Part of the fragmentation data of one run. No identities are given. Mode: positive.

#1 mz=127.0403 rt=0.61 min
[83.048,22]
[83.087,29]
[84.960,237]
[99.084,52]
[102.969,74]
[109.025,33]
[112.982,36]
[114.973,35]
[127.039,999]

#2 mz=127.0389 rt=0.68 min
[81.039,52]
[84.042,41]
[84.960,140]
[112.010,37]
[120.988,63]
[127.040,999]

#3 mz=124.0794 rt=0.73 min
[80.042,999]
[96.046,726]
[97.009,575]
[121.014,848]

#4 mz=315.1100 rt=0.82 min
[100.048,81]
[100.076,44]
[105.037,49]
[107.042,37]
[148.061,30]
[149.060,999]
[150.064,210]
[164.986,51]
[169.089,39]
[184.103,48]
[191.038,39]
[214.134,69]
[216.121,49]
[231.087,32]
[247.975,41]
[249.066,34]
[249.902,42]
[265.899,49]
[284.883,30]
[284.948,39]
[293.902,106]
[313.221,65]

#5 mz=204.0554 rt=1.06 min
[118.062,35]
[119.067,40]
[126.026,52]
[132.080,147]
[133.081,42]
[144.083,112]
[146.062,351]
[158.986,58]
[159.094,95]
[160.060,36]
[161.139,36]
[167.953,43]
[177.001,37]
[179.010,40]
[180.946,40]
[181.042,60]
[185.069,46]
[187.069,39]
[188.029,37]
[188.072,999]
[189.017,43]
[189.082,65]

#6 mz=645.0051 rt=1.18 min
[186.996,301]
[262.030,277]
[286.994,530]
[294.187,229]
[305.788,289]
[322.867,313]
[345.088,373]
[364.872,361]
[371.038,313]
[372.818,241]
[379.993,265]
[391.024,253]
[418.956,397]
[456.889,265]
[465.104,325]
[481.248,253]
[487.391,241]
[498.260,301]
[522.915,265]
[540.627,253]
[566.864,301]
[645.008,999]

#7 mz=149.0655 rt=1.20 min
[98.016,309]
[103.022,340]
[105.033,999]
[120.024,443]
[130.088,505]
[132.001,608]
[146.033,453]

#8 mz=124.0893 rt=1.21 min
[83.062,55]
[84.958,49]
[107.065,67]
[124.087,999]

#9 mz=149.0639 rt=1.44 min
[84.039,362]
[91.056,536]
[99.004,435]
[102.969,391]
[103.997,565]
[105.034,999]
[121.026,275]
[128.986,319]
[130.009,391]
[133.040,536]
[138.996,261]

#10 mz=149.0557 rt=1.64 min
[99.010,482]
[102.066,435]
[105.033,999]
[107.086,317]
[108.961,305]
[122.015,376]
[125.965,282]
[130.012,634]
[130.089,364]
[132.003,881]
[147.038,599]

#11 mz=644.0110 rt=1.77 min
[80.938,73]
[192.077,70]
[204.087,82]
[258.146,59]
[323.005,62]
[329.160,62]
[347.037,76]
[381.922,64]
[382.983,70]
[396.799,64]
[476.912,70]
[478.135,70]
[512.996,103]
[521.992,67]
[531.913,67]
[535.045,79]
[536.849,94]
[574.092,62]
[622.018,59]
[641.505,64]
[642.298,85]
[644.009,999]

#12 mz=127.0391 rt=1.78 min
[75.892,82]
[84.960,649]
[85.956,88]
[102.976,106]
[103.952,65]
[109.024,47]
[120.019,79]
[121.035,85]
[127.037,999]

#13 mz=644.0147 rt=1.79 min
[144.064,70]
[228.067,59]
[246.925,64]
[303.833,88]
[315.957,64]
[323.861,112]
[324.919,102]
[382.386,62]
[382.844,94]
[398.447,64]
[403.074,88]
[406.943,67]
[411.436,64]
[427.497,75]
[471.662,110]
[474.116,70]
[479.940,62]
[563.035,62]
[584.745,64]
[623.258,75]
[639.686,78]
[644.010,999]

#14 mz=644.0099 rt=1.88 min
[149.062,88]
[209.093,88]
[234.845,78]
[234.866,68]
[252.101,81]
[280.125,71]
[296.008,68]
[337.115,81]
[339.071,68]
[342.963,71]
[366.987,81]
[420.376,97]
[434.903,123]
[449.249,71]
[461.482,78]
[479.214,104]
[492.543,71]
[507.198,136]
[528.644,71]
[545.128,75]
[641.338,88]
[644.013,999]

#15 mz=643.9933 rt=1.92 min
[86.061,762]
[129.051,789]
[149.061,815]
[154.095,552]
[193.980,789]
[202.014,736]
[205.046,657]
[215.019,552]
[261.909,579]
[333.004,657]
[350.145,579]
[370.797,684]
[410.834,999]
[443.925,815]
[460.977,605]
[461.410,894]
[474.148,657]
[545.394,710]
[556.827,999]
[559.306,631]
[584.026,736]
[642.283,631]

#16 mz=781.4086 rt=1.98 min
[141.106,138]
[169.104,102]
[171.117,194]
[181.098,123]
[185.089,90]
[187.109,437]
[201.121,90]
[224.112,120]
[258.140,90]
[299.927,96]
[355.198,350]
[356.203,209]
[366.114,90]
[367.192,174]
[401.403,96]
[467.243,87]
[499.431,114]
[553.301,245]
[554.301,135]
[588.833,87]
[676.834,99]
[781.404,999]

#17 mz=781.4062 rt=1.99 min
[171.112,130]
[187.109,281]
[188.116,139]
[199.052,67]
[199.103,178]
[209.091,93]
[229.123,163]
[339.206,74]
[349.190,86]
[355.203,413]
[361.182,67]
[367.200,214]
[368.196,82]
[480.254,58]
[553.303,170]
[554.271,62]
[554.309,60]
[571.192,62]
[595.310,75]
[597.339,60]
[763.414,75]
[781.409,999]

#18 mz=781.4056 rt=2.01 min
[138.045,38]
[157.050,43]
[169.097,78]
[171.112,84]
[181.102,106]
[187.109,362]
[189.119,50]
[199.111,188]
[203.114,37]
[230.126,48]
[339.212,59]
[355.201,250]
[356.198,45]
[367.198,197]
[368.205,63]
[429.734,40]
[438.167,47]
[553.297,80]
[554.312,41]
[596.317,40]
[602.922,42]
[781.407,999]

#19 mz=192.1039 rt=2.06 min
[87.046,64]
[97.993,106]
[123.965,145]
[133.065,75]
[134.052,64]
[148.009,67]
[159.037,53]
[165.001,72]
[172.991,45]
[176.148,75]
[192.103,999]

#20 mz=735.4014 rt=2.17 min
[141.103,223]
[169.101,153]
[177.087,199]
[199.111,126]
[226.051,81]
[266.150,123]
[267.146,111]
[274.145,265]
[294.204,90]
[296.165,120]
[321.074,87]
[337.227,202]
[371.192,541]
[372.195,165]
[389.104,81]
[456.650,90]
[491.037,84]
[623.308,84]
[640.691,123]
[664.362,93]
[705.892,87]
[735.400,999]

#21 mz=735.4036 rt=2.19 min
[141.101,98]
[167.119,166]
[176.045,94]
[195.120,94]
[266.149,238]
[274.141,329]
[337.219,130]
[348.110,117]
[360.938,94]
[365.218,241]
[371.193,589]
[372.191,120]
[438.487,98]
[496.994,91]
[519.996,130]
[555.401,88]
[556.910,98]
[562.728,94]
[602.129,94]
[672.589,94]
[678.458,104]
[735.404,999]

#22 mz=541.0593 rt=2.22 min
[108.048,20]
[127.088,25]
[156.012,390]
[158.009,27]
[197.064,19]
[269.133,24]
[270.964,31]
[271.033,999]
[271.999,20]
[272.038,155]
[273.027,76]
[287.138,21]
[289.957,26]
[319.156,22]
[330.882,19]
[337.069,19]
[363.010,21]
[363.204,24]
[364.990,25]
[403.422,25]
[437.094,31]
[467.285,23]

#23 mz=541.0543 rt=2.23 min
[156.012,868]
[229.121,93]
[271.035,999]
[272.035,308]
[273.026,176]
[285.150,93]
[297.096,97]
[312.170,100]
[322.658,138]
[328.007,114]
[372.955,104]
[381.928,86]
[392.931,111]
[403.951,90]
[405.974,83]
[411.930,93]
[419.020,83]
[456.153,100]
[491.594,145]
[491.827,118]
[510.298,100]
[520.283,93]

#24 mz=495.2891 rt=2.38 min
[155.118,284]
[171.141,90]
[182.073,140]
[193.081,85]
[197.130,95]
[211.078,97]
[223.076,90]
[225.092,414]
[240.111,100]
[253.084,97]
[265.086,105]
[324.164,102]
[367.215,97]
[421.210,242]
[421.246,105]
[445.655,87]
[452.248,309]
[466.267,446]
[467.280,177]
[478.271,130]
[479.289,92]
[493.282,999]

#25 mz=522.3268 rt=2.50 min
[127.059,117]
[182.078,89]
[183.117,120]
[195.118,124]
[211.142,254]
[215.142,270]
[217.001,92]
[245.135,174]
[273.024,86]
[273.140,86]
[300.142,86]
[303.027,86]
[307.960,95]
[312.198,365]
[326.141,86]
[336.004,101]
[371.869,98]
[409.250,120]
[417.074,95]
[449.189,92]
[512.295,95]
[522.324,999]

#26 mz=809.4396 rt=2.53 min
[141.097,66]
[170.105,80]
[171.930,63]
[181.099,154]
[186.114,53]
[201.128,56]
[215.140,478]
[286.180,60]
[296.156,50]
[367.199,268]
[381.338,49]
[383.232,162]
[424.712,52]
[517.281,56]
[544.092,50]
[563.322,69]
[581.333,147]
[595.273,64]
[596.333,64]
[682.713,50]
[805.936,50]
[809.444,999]

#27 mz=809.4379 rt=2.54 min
[169.096,107]
[181.100,218]
[199.108,190]
[215.140,999]
[216.140,107]
[255.133,120]
[286.173,133]
[326.165,145]
[327.188,114]
[367.193,231]
[368.201,174]
[374.457,120]
[383.238,256]
[404.870,120]
[405.002,104]
[494.260,111]
[542.653,126]
[581.326,256]
[595.302,114]
[624.526,149]
[644.012,117]
[809.434,980]

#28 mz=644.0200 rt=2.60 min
[149.057,813]
[186.931,558]
[278.038,511]
[329.156,743]
[331.009,720]
[337.200,511]
[353.978,651]
[399.964,627]
[423.116,999]
[428.370,674]
[455.715,558]
[469.956,581]
[481.664,790]
[482.028,674]
[517.944,743]
[523.139,534]
[528.496,604]
[536.842,604]
[562.010,534]
[603.041,604]
[636.120,651]
[640.620,627]

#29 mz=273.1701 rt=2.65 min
[86.993,127]
[148.067,76]
[152.095,53]
[177.008,68]
[189.018,48]
[199.026,113]
[205.179,62]
[219.034,59]
[229.144,84]
[230.141,118]
[254.244,53]
[257.002,65]
[258.169,45]
[265.003,45]
[266.913,48]
[271.155,51]
[273.168,999]

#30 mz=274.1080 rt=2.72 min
[92.044,137]
[105.033,157]
[114.091,124]
[130.065,111]
[151.024,189]
[168.994,124]
[179.015,215]
[183.011,176]
[191.031,137]
[202.057,196]
[213.075,163]
[213.116,150]
[216.939,157]
[225.119,176]
[229.075,111]
[230.138,157]
[232.928,131]
[247.075,124]
[251.727,229]
[252.231,163]
[272.221,229]
[274.107,999]

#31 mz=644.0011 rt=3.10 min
[146.060,545]
[159.091,523]
[213.044,523]
[220.868,545]
[222.113,750]
[241.996,568]
[268.966,523]
[359.760,636]
[396.004,704]
[409.997,568]
[413.207,523]
[418.134,727]
[466.950,636]
[486.992,613]
[507.697,659]
[510.356,590]
[529.300,590]
[533.082,545]
[565.260,863]
[641.015,999]
[641.447,681]
[642.127,636]

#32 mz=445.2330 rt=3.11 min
[136.038,53]
[137.060,379]
[138.059,49]
[149.101,33]
[179.075,44]
[249.163,37]
[250.088,35]
[250.144,380]
[250.206,55]
[251.137,62]
[267.073,36]
[267.171,626]
[268.172,47]
[274.953,37]
[303.130,35]
[311.256,51]
[379.908,40]
[399.485,36]
[407.177,36]
[420.058,33]
[442.753,33]
[445.238,999]

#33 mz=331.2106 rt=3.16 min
[80.949,17]
[99.038,17]
[106.036,20]
[116.067,18]
[135.005,26]
[135.109,18]
[149.060,211]
[150.063,25]
[151.075,21]
[152.099,17]
[196.869,20]
[207.120,17]
[209.050,19]
[214.068,19]
[267.074,17]
[268.186,22]
[275.993,20]
[277.102,17]
[312.670,19]
[328.201,17]
[329.200,128]
[331.211,999]

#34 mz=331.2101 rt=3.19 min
[83.049,20]
[89.051,21]
[96.043,21]
[136.937,27]
[149.060,213]
[159.054,20]
[177.018,17]
[195.087,26]
[207.124,18]
[210.111,31]
[221.085,22]
[255.119,26]
[285.153,18]
[285.937,21]
[289.945,18]
[301.096,24]
[302.986,18]
[303.193,20]
[311.695,26]
[313.068,23]
[329.201,66]
[331.211,999]

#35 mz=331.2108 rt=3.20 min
[105.031,45]
[111.063,21]
[149.060,357]
[150.070,24]
[173.034,21]
[193.126,32]
[244.113,26]
[260.986,28]
[274.939,24]
[277.117,28]
[278.921,34]
[285.042,23]
[286.198,25]
[289.311,25]
[302.917,22]
[303.039,22]
[309.069,38]
[311.050,21]
[311.291,23]
[329.163,53]
[329.202,103]
[331.212,999]

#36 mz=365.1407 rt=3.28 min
[89.059,69]
[90.974,122]
[120.148,122]
[147.119,75]
[177.037,81]
[203.111,78]
[214.107,75]
[244.899,75]
[275.035,141]
[294.978,78]
[300.956,138]
[306.177,88]
[333.410,100]
[347.184,110]
[348.177,81]
[354.697,94]
[356.161,163]
[357.729,91]
[358.227,81]
[359.068,122]
[361.265,88]
[365.136,999]

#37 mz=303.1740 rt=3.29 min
[120.878,79]
[123.059,64]
[124.077,170]
[125.081,81]
[136.088,72]
[138.084,150]
[145.042,67]
[158.930,72]
[169.020,86]
[172.095,62]
[180.103,999]
[187.087,79]
[212.980,76]
[237.993,67]
[238.113,81]
[249.984,67]
[256.102,74]
[262.131,72]
[285.124,84]
[301.013,69]
[301.160,118]
[303.174,131]

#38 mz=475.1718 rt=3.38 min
[97.026,123]
[194.114,85]
[198.037,85]
[201.114,92]
[210.925,92]
[212.126,164]
[238.199,85]
[242.143,89]
[250.932,111]
[257.137,107]
[271.142,155]
[272.125,95]
[288.067,111]
[299.140,999]
[300.149,351]
[327.193,133]
[356.164,85]
[416.222,133]
[434.071,92]
[437.172,95]
[441.179,107]
[475.171,490]

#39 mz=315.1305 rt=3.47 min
[81.034,57]
[99.989,43]
[106.035,52]
[149.033,52]
[149.061,999]
[150.066,170]
[150.892,64]
[189.042,47]
[199.093,50]
[216.032,66]
[227.122,85]
[238.089,52]
[239.949,47]
[241.106,66]
[249.153,52]
[254.137,52]
[272.133,55]
[272.906,50]
[277.972,50]
[290.989,57]
[299.142,48]
[313.309,54]

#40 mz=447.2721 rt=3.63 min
[119.084,72]
[123.111,57]
[126.086,75]
[140.114,62]
[168.997,87]
[187.140,75]
[207.115,67]
[230.966,77]
[234.041,65]
[257.074,62]
[270.033,65]
[292.902,92]
[301.226,62]
[355.266,75]
[376.008,62]
[384.109,90]
[400.215,62]
[419.247,62]
[432.284,100]
[444.212,62]
[445.217,82]
[447.269,999]

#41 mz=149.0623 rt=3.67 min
[95.998,54]
[106.042,91]
[108.905,48]
[110.009,57]
[128.015,85]
[139.020,74]
[149.060,999]

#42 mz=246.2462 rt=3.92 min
[105.031,101]
[106.084,98]
[116.996,125]
[124.096,95]
[125.033,74]
[159.083,101]
[161.009,71]
[171.038,54]
[173.015,81]
[199.984,98]
[203.991,108]
[205.011,162]
[209.040,115]
[220.947,57]
[223.018,57]
[229.227,54]
[234.062,74]
[234.108,118]
[237.018,57]
[246.243,999]

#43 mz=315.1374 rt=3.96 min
[95.084,58]
[105.033,155]
[144.102,49]
[146.057,53]
[149.061,999]
[150.060,56]
[153.128,53]
[157.008,51]
[161.048,46]
[172.113,44]
[176.994,51]
[182.093,47]
[187.092,49]
[196.038,46]
[216.051,47]
[244.094,53]
[244.946,55]
[255.118,79]
[276.327,49]
[287.142,90]
[297.120,51]
[313.193,44]

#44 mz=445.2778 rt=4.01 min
[89.117,99]
[117.091,75]
[133.102,84]
[176.978,75]
[205.064,102]
[222.949,84]
[223.036,87]
[229.050,96]
[255.976,78]
[281.057,111]
[301.981,78]
[310.080,78]
[340.043,114]
[342.169,96]
[361.046,75]
[384.168,90]
[385.202,96]
[391.886,81]
[407.474,120]
[443.232,87]
[443.327,87]
[445.279,999]

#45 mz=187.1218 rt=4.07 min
[116.004,60]
[116.987,45]
[140.036,67]
[143.998,125]
[144.995,100]
[145.133,60]
[146.960,55]
[154.031,75]
[158.923,60]
[159.010,110]
[163.940,80]
[166.042,60]
[167.034,132]
[174.962,52]
[181.955,47]
[187.122,999]

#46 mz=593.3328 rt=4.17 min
[132.065,84]
[133.103,74]
[134.103,97]
[241.947,81]
[269.139,92]
[275.963,92]
[279.146,92]
[289.116,89]
[331.291,102]
[343.166,633]
[344.166,196]
[416.219,79]
[466.247,127]
[469.912,102]
[470.263,84]
[491.673,81]
[493.266,92]
[495.513,71]
[542.057,74]
[590.300,259]
[591.298,145]
[593.324,999]

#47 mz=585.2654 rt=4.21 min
[164.069,164]
[176.844,197]
[293.089,160]
[297.124,197]
[299.143,174]
[313.216,155]
[343.171,999]
[344.176,727]
[345.182,305]
[346.209,178]
[354.255,174]
[374.226,160]
[403.192,164]
[404.215,338]
[419.224,239]
[421.227,178]
[441.126,169]
[462.208,868]
[463.210,859]
[464.217,239]
[465.237,169]
[585.258,535]

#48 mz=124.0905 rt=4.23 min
[91.949,999]
[107.059,607]

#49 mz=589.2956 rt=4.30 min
[182.902,76]
[222.122,71]
[225.149,67]
[245.947,67]
[266.130,86]
[297.124,73]
[343.168,999]
[344.174,191]
[346.194,99]
[347.011,78]
[347.209,122]
[380.145,86]
[404.208,97]
[419.225,82]
[462.211,157]
[462.965,71]
[463.207,180]
[464.221,168]
[568.211,88]
[586.273,147]
[587.290,283]
[589.300,395]

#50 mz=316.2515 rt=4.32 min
[85.029,309]
[95.085,121]
[105.033,72]
[129.074,53]
[149.013,70]
[149.059,999]
[149.137,68]
[150.065,118]
[184.122,53]
[200.036,82]
[213.094,72]
[234.007,60]
[239.134,55]
[248.136,75]
[249.065,68]
[257.167,60]
[269.134,53]
[291.030,84]
[296.252,84]
[299.100,63]
[306.974,55]
[314.283,53]

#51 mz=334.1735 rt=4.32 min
[98.974,207]
[123.079,226]
[148.993,264]
[149.059,999]
[150.056,264]
[160.117,349]
[175.080,292]
[200.959,283]
[201.165,189]
[209.030,264]
[219.017,207]
[233.003,198]
[237.149,386]
[254.074,207]
[267.059,189]
[274.122,292]
[277.144,283]
[278.087,217]
[307.161,236]
[314.271,283]
[326.172,217]
[332.227,264]

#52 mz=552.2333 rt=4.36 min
[177.952,69]
[240.163,72]
[249.077,110]
[347.045,74]
[367.069,105]
[395.234,248]
[403.116,76]
[413.236,402]
[415.237,74]
[417.238,72]
[431.252,454]
[432.247,132]
[447.095,74]
[483.833,118]
[493.199,203]
[511.203,358]
[512.215,185]
[513.510,83]
[517.245,87]
[529.215,999]
[530.223,606]
[531.216,112]

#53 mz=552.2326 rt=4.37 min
[143.117,93]
[201.164,96]
[251.099,103]
[269.109,134]
[341.063,113]
[395.229,249]
[396.229,254]
[413.148,134]
[413.239,742]
[414.237,381]
[431.249,518]
[432.255,163]
[449.269,129]
[493.194,204]
[494.205,122]
[511.209,345]
[512.211,259]
[529.218,999]
[530.221,580]
[531.223,189]
[531.259,98]
[534.222,84]

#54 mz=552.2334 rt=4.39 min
[147.119,91]
[201.168,54]
[215.182,51]
[237.085,66]
[269.109,124]
[323.195,54]
[357.219,59]
[395.231,226]
[413.238,444]
[414.239,82]
[431.253,210]
[449.263,86]
[493.194,105]
[494.200,113]
[511.208,317]
[512.207,74]
[512.276,56]
[513.276,77]
[528.208,54]
[529.217,999]
[530.217,428]
[531.227,52]

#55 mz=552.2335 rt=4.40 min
[161.798,41]
[222.957,36]
[246.147,40]
[265.112,43]
[272.993,50]
[301.255,37]
[363.076,55]
[395.229,205]
[396.233,47]
[413.238,464]
[414.242,217]
[431.253,334]
[432.246,85]
[480.741,43]
[493.196,300]
[511.211,225]
[512.211,51]
[513.217,58]
[529.216,999]
[530.216,232]
[531.216,64]
[547.218,72]

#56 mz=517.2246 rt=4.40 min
[84.042,88]
[132.093,63]
[140.070,58]
[142.939,999]
[163.112,84]
[187.150,65]
[247.035,88]
[306.994,65]
[313.021,65]
[315.150,70]
[325.112,58]
[326.396,61]
[329.173,72]
[406.207,65]
[406.318,75]
[415.313,63]
[441.124,86]
[486.018,63]
[500.317,65]
[515.079,68]
[515.534,70]
[517.226,349]

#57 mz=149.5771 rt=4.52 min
[105.033,999]
[132.968,191]
[133.038,351]
[134.072,181]
[139.018,266]
[141.069,287]
[146.034,287]

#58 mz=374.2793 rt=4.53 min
[119.086,31]
[131.086,39]
[145.102,62]
[147.119,38]
[159.119,38]
[171.118,35]
[173.134,33]
[185.135,47]
[199.150,62]
[213.165,60]
[227.181,43]
[239.181,87]
[240.186,30]
[245.157,80]
[254.205,78]
[255.211,25]
[273.187,43]
[337.255,68]
[355.266,999]
[356.270,303]
[357.271,58]
[374.278,130]

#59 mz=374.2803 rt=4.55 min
[119.086,23]
[145.102,54]
[147.118,37]
[159.118,48]
[171.118,26]
[173.135,23]
[185.135,44]
[199.150,53]
[213.166,73]
[227.146,29]
[227.181,40]
[239.181,107]
[240.184,23]
[245.155,76]
[254.205,62]
[255.210,26]
[273.188,32]
[337.254,54]
[355.266,999]
[356.270,309]
[357.273,37]
[374.280,101]

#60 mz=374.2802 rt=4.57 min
[119.086,28]
[131.085,32]
[145.103,68]
[147.119,35]
[157.103,37]
[159.119,68]
[161.133,30]
[185.134,60]
[197.134,32]
[199.150,57]
[213.167,72]
[227.181,48]
[239.182,95]
[245.156,84]
[254.204,57]
[255.210,29]
[273.187,47]
[337.256,52]
[355.266,999]
[356.269,275]
[357.271,38]
[374.280,86]

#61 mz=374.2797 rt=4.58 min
[131.086,32]
[133.102,36]
[145.101,59]
[147.119,30]
[159.119,82]
[161.131,28]
[171.117,31]
[183.121,30]
[199.150,54]
[213.166,70]
[227.179,39]
[239.181,80]
[245.156,60]
[247.170,27]
[254.205,102]
[255.211,40]
[319.247,45]
[337.259,65]
[355.267,999]
[356.269,291]
[357.276,55]
[374.278,99]

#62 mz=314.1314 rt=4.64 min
[83.086,81]
[95.066,65]
[97.067,70]
[99.990,70]
[105.034,81]
[120.078,156]
[121.108,94]
[122.085,81]
[149.061,999]
[150.065,164]
[151.070,78]
[152.040,78]
[169.004,59]
[180.103,337]
[222.160,59]
[223.035,102]
[227.039,73]
[230.256,97]
[240.057,167]
[277.238,121]
[279.232,97]
[301.162,116]

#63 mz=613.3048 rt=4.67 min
[148.079,96]
[180.105,131]
[190.084,168]
[202.087,999]
[311.141,240]
[313.155,571]
[314.156,158]
[323.137,415]
[324.143,185]
[325.146,282]
[367.156,131]
[383.333,215]
[384.355,96]
[395.233,94]
[431.245,106]
[512.218,94]
[529.229,139]
[552.242,114]
[577.254,109]
[611.246,151]
[611.291,369]
[613.307,907]

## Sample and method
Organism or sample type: Homo sapiens
Acquired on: impact
Material: feces
Time: day 12
Extract: ethanol-water (9:1)
Method: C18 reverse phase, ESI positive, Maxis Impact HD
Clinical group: healthy
Data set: Malawi Legume Study
